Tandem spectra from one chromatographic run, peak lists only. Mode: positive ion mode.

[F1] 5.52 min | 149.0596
149.059 = 100 / 105.031 = 15 / 91.122 = 7 / 130.009 = 7 / 105.066 = 5 / 123.840 = 2

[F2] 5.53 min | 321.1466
321.145 = 100 / 105.000 = 18 / 183.168 = 14 / 259.081 = 13 / 155.138 = 13 / 205.137 = 12 / 186.789 = 11 / 140.147 = 11 / 113.135 = 11 / 183.202 = 11 / 129.053 = 10 / 126.086 = 10 / 319.184 = 10 / 153.059 = 10 / 308.029 = 9 / 306.276 = 9 / 282.342 = 8 / 273.763 = 8

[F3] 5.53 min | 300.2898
282.277 = 100 / 283.284 = 25 / 252.266 = 19 / 253.272 = 16 / 91.059 = 15 / 229.932 = 13 / 283.342 = 12 / 200.070 = 12 / 277.763 = 12 / 143.087 = 11 / 252.301 = 11 / 104.065 = 11 / 227.262 = 10 / 133.099 = 10 / 271.274 = 9 / 208.952 = 9 / 135.001 = 9 / 264.264 = 9

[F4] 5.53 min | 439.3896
320.295 = 100 / 439.387 = 60 / 351.150 = 31 / 321.301 = 21 / 333.139 = 18 / 315.126 = 15 / 120.102 = 12 / 316.130 = 10 / 269.179 = 9 / 374.171 = 9 / 352.157 = 8 / 267.162 = 5 / 133.065 = 5 / 217.132 = 5 / 356.164 = 5 / 223.131 = 5 / 399.057 = 5 / 223.975 = 5

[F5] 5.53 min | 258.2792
258.277 = 100 / 206.207 = 12 / 85.102 = 10 / 178.986 = 9 / 76.042 = 7 / 171.809 = 7 / 240.226 = 7 / 183.169 = 5

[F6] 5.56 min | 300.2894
300.287 = 100 / 282.278 = 93 / 283.283 = 26 / 265.280 = 18 / 248.913 = 18 / 156.088 = 17 / 252.266 = 17 / 255.139 = 14 / 197.809 = 14 / 104.069 = 13 / 212.158 = 13 / 212.048 = 13 / 88.940 = 12 / 286.101 = 12 / 121.065 = 12 / 260.052 = 12 / 281.271 = 12 / 286.145 = 12

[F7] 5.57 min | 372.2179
162.018 = 100 / 372.219 = 57 / 255.232 = 34 / 268.261 = 23 / 163.016 = 8 / 351.152 = 8 / 190.087 = 7 / 333.148 = 6 / 89.060 = 6 / 135.047 = 6 / 164.016 = 6 / 269.268 = 6 / 123.080 = 5 / 283.285 = 5 / 320.314 = 5 / 308.141 = 5 / 189.142 = 5 / 183.975 = 5

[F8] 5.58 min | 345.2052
327.197 = 100 / 345.208 = 53 / 163.004 = 51 / 328.195 = 42 / 240.230 = 32 / 113.129 = 31 / 105.070 = 29 / 211.207 = 27 / 212.201 = 26 / 139.073 = 26 / 212.109 = 26 / 88.055 = 25 / 164.006 = 25 / 151.092 = 24 / 256.262 = 24 / 312.239 = 24 / 202.128 = 24 / 325.277 = 24

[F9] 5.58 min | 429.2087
406.195 = 100 / 388.179 = 45 / 407.194 = 25 / 424.208 = 22 / 408.229 = 20 / 170.007 = 19 / 389.189 = 18 / 259.132 = 17 / 427.279 = 17 / 256.239 = 16 / 305.121 = 16 / 370.201 = 15 / 317.156 = 15 / 367.192 = 15 / 399.224 = 15 / 154.932 = 14 / 341.127 = 14 / 407.139 = 14

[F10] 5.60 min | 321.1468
321.145 = 100 / 120.137 = 17 / 319.242 = 14 / 183.177 = 13 / 83.085 = 11 / 85.106 = 11 / 271.087 = 11 / 246.013 = 11 / 99.120 = 10 / 263.179 = 10 / 302.152 = 10 / 214.252 = 9 / 318.323 = 9 / 283.132 = 9 / 111.115 = 5 / 280.920 = 5 / 314.846 = 4 / 174.983 = 2

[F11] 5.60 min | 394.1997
394.203 = 100 / 333.140 = 29 / 369.155 = 21 / 351.148 = 19 / 315.129 = 15 / 269.180 = 12 / 139.146 = 11 / 285.086 = 11 / 240.272 = 11 / 337.087 = 11 / 384.192 = 10 / 333.083 = 9 / 157.091 = 9 / 294.273 = 9 / 153.093 = 9 / 392.655 = 9 / 268.259 = 9 / 83.081 = 8

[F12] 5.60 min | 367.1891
367.190 = 100 / 184.186 = 35 / 140.037 = 30 / 99.054 = 28 / 91.052 = 26 / 166.981 = 25 / 365.323 = 25 / 249.142 = 24 / 346.667 = 24 / 173.094 = 23 / 227.049 = 23 / 140.107 = 22 / 296.241 = 22 / 319.148 = 21 / 304.750 = 21 / 360.425 = 21 / 325.185 = 18 / 365.141 = 18

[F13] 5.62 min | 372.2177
372.218 = 100 / 162.018 = 90 / 255.234 = 47 / 268.261 = 33 / 269.264 = 18 / 333.134 = 18 / 258.284 = 17 / 164.016 = 16 / 180.042 = 13 / 109.099 = 12 / 254.250 = 12 / 370.187 = 12 / 317.225 = 11 / 128.072 = 11 / 230.071 = 11 / 159.112 = 11 / 333.163 = 11 / 259.283 = 10

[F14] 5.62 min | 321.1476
321.148 = 100 / 234.125 = 23 / 97.103 = 18 / 129.943 = 18 / 227.205 = 18 / 275.923 = 18 / 140.032 = 17 / 259.203 = 17 / 274.194 = 16 / 105.068 = 15 / 85.098 = 15 / 166.022 = 15 / 263.076 = 15 / 280.261 = 14 / 111.118 = 14 / 207.102 = 13 / 319.198 = 13 / 107.048 = 13

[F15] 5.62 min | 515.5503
258.279 = 100 / 259.282 = 21 / 515.552 = 20 / 513.357 = 9 / 240.267 = 6 / 260.287 = 6 / 450.300 = 5 / 513.276 = 4 / 481.191 = 4 / 475.168 = 4 / 244.941 = 4 / 367.174 = 4 / 436.227 = 4 / 258.230 = 4 / 366.115 = 4 / 97.099 = 3 / 261.208 = 3 / 101.064 = 3

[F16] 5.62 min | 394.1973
394.200 = 100 / 333.140 = 61 / 351.154 = 54 / 315.134 = 25 / 264.080 = 23 / 157.074 = 22 / 221.115 = 20 / 251.159 = 18 / 387.717 = 18 / 294.219 = 18 / 156.075 = 17 / 319.888 = 17 / 141.852 = 16 / 379.184 = 16 / 249.177 = 16 / 287.189 = 15 / 340.749 = 15 / 239.059 = 14

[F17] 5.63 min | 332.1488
149.060 = 100 / 275.081 = 55 / 315.255 = 50 / 312.243 = 49 / 330.200 = 46 / 150.064 = 42 / 287.216 = 42 / 175.099 = 39 / 207.027 = 39 / 269.192 = 37 / 107.092 = 35 / 197.132 = 34 / 265.008 = 34 / 131.076 = 33 / 258.282 = 33 / 284.296 = 32 / 295.239 = 32 / 279.223 = 31

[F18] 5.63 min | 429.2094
406.195 = 100 / 388.185 = 63 / 271.199 = 59 / 429.213 = 45 / 237.132 = 30 / 314.722 = 28 / 407.195 = 28 / 151.117 = 24 / 281.905 = 23 / 170.116 = 22 / 383.265 = 22 / 298.277 = 22 / 133.980 = 21 / 268.253 = 21 / 311.191 = 21 / 372.221 = 21 / 130.011 = 21 / 359.131 = 21

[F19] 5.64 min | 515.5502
258.279 = 100 / 259.281 = 27 / 515.550 = 18 / 513.349 = 13 / 398.712 = 7 / 91.019 = 7 / 457.231 = 7 / 242.209 = 6 / 477.220 = 6 / 507.204 = 6 / 197.116 = 6 / 513.286 = 6 / 101.058 = 6 / 176.140 = 6 / 209.113 = 6 / 155.902 = 6 / 491.759 = 5 / 504.717 = 5

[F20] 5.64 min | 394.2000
394.204 = 100 / 351.153 = 60 / 333.140 = 34 / 315.130 = 30 / 269.177 = 23 / 156.078 = 23 / 110.072 = 23 / 303.692 = 22 / 125.139 = 20 / 392.243 = 20 / 102.088 = 19 / 369.194 = 19 / 170.012 = 19 / 369.172 = 19 / 379.287 = 19 / 268.265 = 18 / 301.140 = 18 / 171.822 = 18

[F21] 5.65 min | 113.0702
113.070 = 100 / 95.013 = 58 / 98.016 = 58 / 87.063 = 51 / 86.061 = 45

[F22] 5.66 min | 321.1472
321.146 = 100 / 173.909 = 20 / 274.204 = 20 / 291.037 = 20 / 273.181 = 19 / 121.102 = 18 / 193.093 = 17 / 125.134 = 16 / 267.159 = 16 / 140.034 = 16 / 139.148 = 15 / 206.244 = 15 / 267.182 = 15 / 107.079 = 14 / 140.157 = 14 / 165.128 = 14 / 155.106 = 14 / 235.151 = 12

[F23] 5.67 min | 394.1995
394.199 = 100 / 351.152 = 34 / 315.124 = 15 / 356.174 = 14 / 359.187 = 13 / 267.071 = 12 / 341.046 = 12 / 175.094 = 12 / 176.888 = 12 / 392.233 = 11 / 301.153 = 11 / 377.361 = 11 / 125.100 = 10 / 288.066 = 10 / 333.144 = 10 / 343.165 = 10 / 341.134 = 9 / 197.208 = 9

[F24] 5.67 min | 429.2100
406.192 = 100 / 407.192 = 64 / 389.189 = 40 / 294.211 = 33 / 390.136 = 29 / 149.106 = 28 / 299.275 = 28 / 292.903 = 27 / 161.105 = 26 / 355.139 = 26 / 415.213 = 26 / 409.188 = 25 / 305.042 = 23 / 225.030 = 23 / 237.165 = 22 / 226.959 = 22 / 364.146 = 22 / 388.185 = 22

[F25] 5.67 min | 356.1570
258.279 = 100 / 333.136 = 34 / 347.927 = 34 / 339.132 = 33 / 143.034 = 32 / 271.055 = 32 / 321.233 = 29 / 315.156 = 28 / 250.148 = 28 / 245.099 = 27 / 353.163 = 27 / 259.282 = 27 / 157.128 = 26 / 352.154 = 25 / 223.057 = 25 / 321.105 = 25 / 187.050 = 24 / 351.147 = 24

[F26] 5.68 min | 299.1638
118.059 = 100 / 281.140 = 100 / 297.283 = 100 / 221.121 = 94 / 263.234 = 94 / 285.093 = 92 / 253.205 = 90 / 283.215 = 88 / 297.200 = 86 / 254.285 = 84 / 252.260 = 82 / 111.117 = 80 / 256.068 = 80 / 284.064 = 76 / 242.287 = 73 / 281.247 = 71 / 299.161 = 69 / 242.070 = 65

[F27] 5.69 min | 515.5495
258.280 = 100 / 515.549 = 30 / 513.353 = 26 / 259.283 = 18 / 506.309 = 12 / 255.181 = 11 / 238.079 = 11 / 155.108 = 11 / 275.127 = 11 / 321.143 = 11 / 473.132 = 10 / 247.049 = 10 / 345.250 = 10 / 99.088 = 9 / 372.183 = 9 / 315.152 = 9 / 513.299 = 9 / 203.162 = 9

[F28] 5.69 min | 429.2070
388.179 = 100 / 406.197 = 97 / 408.193 = 34 / 389.241 = 30 / 412.280 = 29 / 162.017 = 26 / 407.197 = 26 / 201.157 = 26 / 258.284 = 25 / 184.078 = 25 / 427.205 = 24 / 125.103 = 23 / 427.220 = 23 / 365.179 = 22 / 227.073 = 22 / 390.203 = 21 / 231.986 = 21 / 427.164 = 20

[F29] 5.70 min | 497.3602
497.360 = 100 / 429.127 = 31 / 249.177 = 30 / 359.274 = 30 / 114.048 = 29 / 183.126 = 29 / 225.048 = 29 / 337.219 = 29 / 319.660 = 27 / 494.488 = 27 / 354.184 = 26 / 129.053 = 24 / 133.085 = 24 / 253.132 = 23 / 306.196 = 23 / 351.226 = 23 / 353.148 = 23 / 387.211 = 23

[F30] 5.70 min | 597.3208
321.147 = 100 / 588.296 = 22 / 258.274 = 21 / 246.831 = 20 / 381.289 = 19 / 299.168 = 19 / 409.273 = 19 / 322.144 = 18 / 540.129 = 17 / 221.120 = 17 / 299.192 = 17 / 313.217 = 17 / 331.259 = 17 / 395.204 = 17 / 595.243 = 17 / 595.330 = 17 / 99.076 = 16 / 199.095 = 15

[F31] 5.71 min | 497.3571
497.364 = 100 / 177.118 = 41 / 314.987 = 41 / 256.096 = 39 / 315.131 = 36 / 411.247 = 36 / 209.107 = 35 / 329.232 = 34 / 356.227 = 33 / 165.988 = 32 / 355.135 = 32 / 376.246 = 32 / 148.064 = 31 / 343.157 = 31 / 367.188 = 31 / 418.384 = 30 / 479.352 = 30 / 213.095 = 29

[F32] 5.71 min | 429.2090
406.199 = 100 / 388.217 = 40 / 373.200 = 33 / 215.176 = 32 / 303.855 = 32 / 302.712 = 32 / 411.102 = 32 / 391.194 = 31 / 333.152 = 29 / 280.034 = 28 / 378.661 = 28 / 388.184 = 28 / 414.346 = 28 / 192.861 = 27 / 427.201 = 27 / 407.083 = 26 / 408.201 = 26 / 226.947 = 26

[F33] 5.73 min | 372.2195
162.020 = 100 / 372.216 = 95 / 268.261 = 78 / 351.151 = 46 / 282.272 = 30 / 361.256 = 23 / 255.238 = 22 / 319.301 = 21 / 238.162 = 21 / 355.238 = 19 / 90.094 = 19 / 268.300 = 17 / 370.251 = 17 / 182.116 = 16 / 138.034 = 16 / 163.019 = 16 / 282.336 = 16 / 125.056 = 15

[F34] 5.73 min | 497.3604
497.361 = 100 / 121.098 = 31 / 442.103 = 31 / 188.109 = 30 / 468.717 = 29 / 397.196 = 27 / 478.238 = 26 / 494.099 = 26 / 345.158 = 24 / 251.162 = 24 / 405.728 = 24 / 437.270 = 23 / 110.040 = 22 / 463.380 = 22 / 477.316 = 22 / 388.185 = 22 / 411.719 = 22 / 231.176 = 21

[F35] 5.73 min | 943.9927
943.979 = 100 / 394.205 = 36 / 615.754 = 27 / 339.117 = 24 / 361.203 = 23 / 502.294 = 23 / 236.083 = 21 / 509.321 = 21 / 553.187 = 21 / 601.656 = 21 / 167.069 = 21 / 617.369 = 21 / 302.114 = 20 / 309.181 = 20 / 504.145 = 20 / 577.721 = 20 / 461.271 = 19 / 601.403 = 19

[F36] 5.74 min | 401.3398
282.279 = 100 / 401.336 = 58 / 351.150 = 27 / 283.282 = 22 / 157.111 = 20 / 97.065 = 17 / 315.297 = 17 / 361.252 = 15 / 276.111 = 14 / 317.168 = 14 / 285.180 = 14 / 315.132 = 14 / 325.170 = 14 / 399.113 = 14 / 125.096 = 13 / 133.099 = 13 / 272.038 = 13 / 281.127 = 13

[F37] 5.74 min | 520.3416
520.347 = 100 / 104.108 = 84 / 502.325 = 82 / 509.244 = 66 / 470.290 = 58 / 260.116 = 56 / 141.093 = 55 / 306.057 = 55 / 432.736 = 53 / 86.046 = 51 / 382.218 = 50 / 251.168 = 49 / 117.095 = 48 / 185.077 = 48 / 453.060 = 47 / 157.081 = 45 / 125.096 = 43 / 157.121 = 43

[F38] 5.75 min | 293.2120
293.213 = 100 / 143.083 = 31 / 178.968 = 27 / 195.174 = 27 / 226.935 = 26 / 151.107 = 25 / 219.188 = 24 / 165.049 = 22 / 243.098 = 18 / 275.200 = 17 / 111.044 = 16 / 233.146 = 16 / 284.734 = 13 / 189.117 = 12 / 250.730 = 8

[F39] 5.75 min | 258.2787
258.281 = 100 / 239.152 = 41 / 221.181 = 22 / 256.304 = 21 / 126.967 = 17 / 255.035 = 17 / 131.074 = 16 / 165.128 = 16 / 193.148 = 16 / 240.260 = 16 / 109.097 = 15 / 129.055 = 14 / 241.266 = 10 / 239.204 = 10 / 173.016 = 8 / 240.192 = 7 / 238.190 = 5

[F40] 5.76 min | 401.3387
282.279 = 100 / 401.336 = 85 / 379.170 = 32 / 333.141 = 26 / 321.148 = 25 / 361.170 = 24 / 355.867 = 24 / 282.320 = 22 / 377.226 = 20 / 351.156 = 20 / 344.170 = 18 / 385.242 = 18 / 194.103 = 18 / 399.317 = 17 / 146.081 = 16 / 327.308 = 16 / 373.143 = 16 / 190.095 = 15

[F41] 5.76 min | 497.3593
497.356 = 100 / 311.172 = 34 / 412.305 = 24 / 477.321 = 24 / 257.161 = 23 / 221.183 = 22 / 326.147 = 22 / 151.112 = 21 / 408.159 = 21 / 227.184 = 21 / 251.149 = 21 / 314.190 = 21 / 336.139 = 21 / 382.242 = 20 / 403.248 = 20 / 495.334 = 20 / 287.192 = 19 / 211.166 = 18

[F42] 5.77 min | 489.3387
489.339 = 100 / 487.358 = 67 / 330.128 = 48 / 143.104 = 43 / 417.234 = 41 / 269.985 = 38 / 83.050 = 38 / 280.268 = 38 / 419.182 = 38 / 419.223 = 38 / 206.024 = 36 / 253.142 = 36 / 282.272 = 36 / 199.159 = 34 / 279.104 = 34 / 473.365 = 34 / 487.309 = 34 / 321.162 = 33

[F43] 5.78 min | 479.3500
296.295 = 100 / 479.352 = 39 / 297.294 = 15 / 95.089 = 4 / 235.249 = 4 / 353.148 = 4 / 459.258 = 4 / 326.262 = 4 / 469.682 = 4 / 294.812 = 3 / 298.268 = 3 / 313.686 = 3 / 352.114 = 3 / 163.090 = 3 / 374.162 = 3 / 177.107 = 3 / 167.110 = 3 / 185.042 = 3

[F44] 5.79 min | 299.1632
159.094 = 100 / 297.291 = 91 / 255.063 = 83 / 297.173 = 83 / 258.029 = 81 / 264.183 = 79 / 116.103 = 76 / 146.031 = 76 / 296.304 = 76 / 169.111 = 74 / 257.170 = 71 / 229.170 = 67 / 254.159 = 66 / 299.166 = 66 / 256.077 = 63 / 169.160 = 60 / 117.941 = 54 / 209.867 = 54

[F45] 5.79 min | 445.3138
445.313 = 100 / 374.156 = 49 / 333.140 = 43 / 315.128 = 42 / 379.191 = 42 / 351.155 = 34 / 411.679 = 29 / 174.053 = 28 / 443.424 = 28 / 414.253 = 28 / 404.207 = 27 / 198.173 = 26 / 361.157 = 25 / 313.178 = 25 / 387.117 = 25 / 138.916 = 25 / 329.250 = 25 / 171.101 = 24

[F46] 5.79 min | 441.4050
441.404 = 100 / 322.311 = 80 / 323.314 = 53 / 333.136 = 48 / 351.152 = 46 / 315.130 = 35 / 421.355 = 31 / 418.241 = 28 / 439.210 = 26 / 352.158 = 24 / 353.791 = 24 / 299.151 = 23 / 276.131 = 23 / 400.240 = 23 / 317.190 = 22 / 336.752 = 22 / 406.237 = 22 / 194.109 = 22

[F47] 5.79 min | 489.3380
489.340 = 100 / 478.394 = 20 / 373.246 = 19 / 305.223 = 17 / 257.004 = 16 / 101.064 = 15 / 160.082 = 15 / 275.193 = 15 / 363.334 = 15 / 235.091 = 14 / 127.077 = 14 / 442.183 = 14 / 419.365 = 14 / 167.107 = 13 / 472.345 = 13 / 429.123 = 13 / 263.118 = 13 / 317.176 = 13

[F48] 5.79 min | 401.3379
282.278 = 100 / 296.296 = 47 / 401.337 = 43 / 283.282 = 32 / 353.153 = 26 / 393.720 = 24 / 333.139 = 23 / 270.181 = 22 / 89.059 = 21 / 189.002 = 21 / 359.138 = 21 / 283.322 = 20 / 243.114 = 19 / 297.293 = 18 / 329.135 = 18 / 168.032 = 17 / 301.202 = 17 / 399.300 = 17

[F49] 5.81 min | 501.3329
501.332 = 100 / 296.297 = 80 / 206.045 = 54 / 297.299 = 48 / 498.368 = 35 / 499.372 = 28 / 363.340 = 25 / 415.290 = 22 / 368.672 = 20 / 205.057 = 20 / 287.190 = 20 / 410.952 = 19 / 208.053 = 19 / 184.078 = 19 / 316.276 = 19 / 143.003 = 18 / 200.106 = 18 / 258.038 = 18

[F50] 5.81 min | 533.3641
533.367 = 100 / 281.184 = 15 / 399.276 = 14 / 217.196 = 14 / 500.285 = 14 / 434.206 = 13 / 531.320 = 13 / 445.736 = 13 / 177.107 = 12 / 245.019 = 12 / 164.153 = 12 / 133.097 = 11 / 505.311 = 11 / 207.087 = 11 / 238.217 = 11 / 320.264 = 11 / 355.158 = 11 / 414.277 = 10

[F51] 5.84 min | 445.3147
445.311 = 100 / 337.281 = 14 / 188.131 = 14 / 401.162 = 14 / 167.125 = 13 / 238.985 = 13 / 241.065 = 13 / 367.145 = 12 / 410.247 = 12 / 442.408 = 12 / 145.066 = 12 / 203.185 = 12 / 275.074 = 12 / 324.316 = 12 / 357.181 = 12 / 155.150 = 12 / 241.872 = 12 / 243.198 = 11

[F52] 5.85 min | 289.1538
289.152 = 100 / 179.069 = 35 / 121.100 = 21 / 277.057 = 20 / 137.007 = 18 / 277.166 = 18 / 253.208 = 17 / 177.028 = 17 / 251.098 = 17 / 192.140 = 16 / 221.115 = 16 / 175.080 = 15 / 233.090 = 15 / 219.176 = 13 / 178.880 = 13 / 287.205 = 13 / 187.156 = 11 / 241.853 = 6

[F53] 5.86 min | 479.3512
296.295 = 100 / 479.348 = 55 / 297.299 = 28 / 477.266 = 13 / 297.334 = 7 / 215.125 = 7 / 242.132 = 7 / 295.755 = 7 / 405.160 = 7 / 223.092 = 6 / 305.128 = 6 / 406.156 = 6 / 476.290 = 6 / 421.338 = 6 / 476.186 = 6 / 441.275 = 6 / 180.100 = 6 / 320.054 = 6

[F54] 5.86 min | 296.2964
296.293 = 100 / 254.292 = 12 / 270.067 = 11 / 258.249 = 9 / 279.226 = 9 / 173.830 = 9 / 294.216 = 9 / 239.234 = 8 / 211.105 = 7 / 251.196 = 6 / 226.785 = 2

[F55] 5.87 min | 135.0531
135.051 = 100 / 117.112 = 25

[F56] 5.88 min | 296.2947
296.296 = 100 / 98.105 = 19 / 169.106 = 17 / 287.890 = 17 / 116.107 = 16 / 109.097 = 15 / 280.267 = 15 / 121.100 = 15 / 279.236 = 15 / 216.930 = 13 / 294.228 = 13 / 81.067 = 13 / 185.126 = 13 / 195.138 = 13 / 294.764 = 13 / 193.201 = 12 / 259.933 = 12 / 217.190 = 9

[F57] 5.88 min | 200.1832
200.179 = 100 / 175.971 = 20 / 142.123 = 19 / 85.098 = 18 / 158.000 = 17 / 181.164 = 17 / 81.079 = 13 / 180.950 = 13 / 162.948 = 12 / 176.972 = 12 / 168.145 = 9

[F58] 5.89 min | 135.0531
135.053 = 100 / 124.050 = 15 / 93.036 = 14

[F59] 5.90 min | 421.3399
421.337 = 100 / 363.333 = 32 / 126.051 = 17 / 322.322 = 16 / 405.679 = 13 / 127.061 = 12 / 353.241 = 12 / 133.058 = 12 / 271.241 = 11 / 296.308 = 11 / 306.157 = 11 / 418.709 = 11 / 320.300 = 11 / 352.232 = 11 / 409.297 = 11 / 199.145 = 10 / 297.310 = 10 / 123.062 = 10

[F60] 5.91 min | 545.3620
545.358 = 100 / 329.206 = 32 / 508.019 = 30 / 448.473 = 29 / 205.179 = 29 / 355.236 = 27 / 239.157 = 25 / 289.157 = 25 / 367.657 = 25 / 469.263 = 24 / 478.115 = 24 / 161.120 = 23 / 507.383 = 23 / 372.182 = 23 / 421.240 = 22 / 467.180 = 22 / 459.287 = 22 / 507.988 = 22

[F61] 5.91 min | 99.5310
88.020 = 100 / 90.949 = 56

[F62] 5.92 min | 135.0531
135.052 = 100 / 131.954 = 11 / 117.958 = 10 / 126.005 = 9 / 120.995 = 8 / 93.032 = 5 / 117.834 = 5

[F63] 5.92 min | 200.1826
200.183 = 100 / 176.018 = 34 / 178.994 = 34 / 128.108 = 31 / 114.093 = 30 / 130.119 = 28 / 156.140 = 19 / 176.037 = 12

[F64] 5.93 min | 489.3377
489.337 = 100 / 487.341 = 41 / 442.190 = 33 / 419.177 = 33 / 482.242 = 32 / 471.342 = 30 / 487.289 = 30 / 401.158 = 28 / 365.143 = 27 / 487.660 = 26 / 290.162 = 25 / 405.703 = 25 / 245.186 = 25 / 442.261 = 24 / 243.033 = 24 / 95.084 = 23 / 185.077 = 23 / 394.722 = 23

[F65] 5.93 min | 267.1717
155.046 = 100 / 171.108 = 47 / 98.986 = 39 / 211.162 = 38 / 258.179 = 38 / 228.164 = 34 / 130.862 = 32 / 237.095 = 30 / 95.096 = 23 / 242.066 = 23 / 223.133 = 21 / 229.214 = 21 / 99.873 = 16

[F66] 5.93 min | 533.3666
533.362 = 100 / 531.354 = 32 / 319.197 = 31 / 115.115 = 25 / 287.186 = 25 / 521.011 = 23 / 517.277 = 22 / 441.149 = 21 / 413.148 = 21 / 459.069 = 21 / 467.730 = 21 / 167.102 = 19 / 236.165 = 19 / 161.094 = 19 / 329.076 = 19 / 293.107 = 18 / 529.206 = 18 / 203.110 = 18

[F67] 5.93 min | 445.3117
436.795 = 100 / 177.149 = 85 / 321.336 = 78 / 333.140 = 76 / 171.100 = 72 / 261.130 = 71 / 302.158 = 68 / 405.182 = 66 / 424.213 = 66 / 327.267 = 65 / 425.246 = 65 / 406.192 = 62 / 190.097 = 59 / 331.147 = 59 / 420.167 = 59 / 359.205 = 57 / 429.328 = 57 / 305.190 = 56

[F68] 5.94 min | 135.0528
135.051 = 100 / 115.045 = 14 / 107.085 = 13 / 115.028 = 11

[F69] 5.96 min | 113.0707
86.061 = 100 / 113.069 = 28 / 110.966 = 3

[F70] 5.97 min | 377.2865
297.241 = 100 / 375.201 = 83 / 348.696 = 49 / 169.126 = 46 / 349.186 = 45 / 99.043 = 43 / 312.820 = 43 / 350.201 = 43 / 139.104 = 42 / 91.042 = 41 / 230.116 = 40 / 263.066 = 39 / 298.236 = 39 / 375.725 = 36 / 127.050 = 35 / 362.171 = 35 / 375.162 = 35 / 145.044 = 35

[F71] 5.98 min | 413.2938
185.091 = 100 / 371.155 = 81 / 203.104 = 53 / 347.078 = 36 / 411.358 = 35 / 307.199 = 35 / 204.104 = 32 / 259.171 = 32 / 287.162 = 28 / 312.149 = 28 / 352.311 = 28 / 365.167 = 28 / 411.334 = 28 / 82.994 = 27 / 113.065 = 27 / 346.160 = 27 / 394.335 = 27 / 410.755 = 26

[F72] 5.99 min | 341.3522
296.297 = 100 / 341.348 = 78 / 339.359 = 37 / 225.135 = 31 / 297.296 = 31 / 244.959 = 28 / 283.279 = 26 / 171.106 = 25 / 99.078 = 24 / 339.271 = 24 / 123.115 = 24 / 142.937 = 24 / 322.236 = 24 / 339.331 = 23 / 240.244 = 22 / 163.075 = 22 / 212.918 = 22 / 282.272 = 22

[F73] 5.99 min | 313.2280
313.230 = 100 / 134.106 = 32 / 90.976 = 30 / 116.113 = 28 / 155.150 = 27 / 132.851 = 26 / 293.270 = 25 / 211.243 = 22 / 283.289 = 21 / 311.182 = 21 / 152.108 = 20 / 298.278 = 20 / 221.186 = 18 / 225.167 = 16 / 185.131 = 15 / 236.257 = 15 / 166.167 = 14 / 86.060 = 8

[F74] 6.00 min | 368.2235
327.204 = 100 / 268.262 = 54 / 357.688 = 42 / 347.156 = 40 / 328.210 = 38 / 143.068 = 37 / 243.005 = 37 / 186.031 = 36 / 366.244 = 33 / 225.024 = 32 / 361.214 = 32 / 255.072 = 31 / 355.180 = 30 / 185.134 = 30 / 227.052 = 30 / 268.135 = 30 / 285.244 = 30 / 346.214 = 29

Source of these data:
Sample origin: Homo sapiens
Mass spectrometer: maXis
Method: C18 reverse phase, ESI positive, maXis
Material: hand skin swab
Clinical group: healthy
Extract: ethanol-water (1:1)
Dataset: Trace detection of skin molecules on objects Volunteers 1-11 MS/MS Data
Accession: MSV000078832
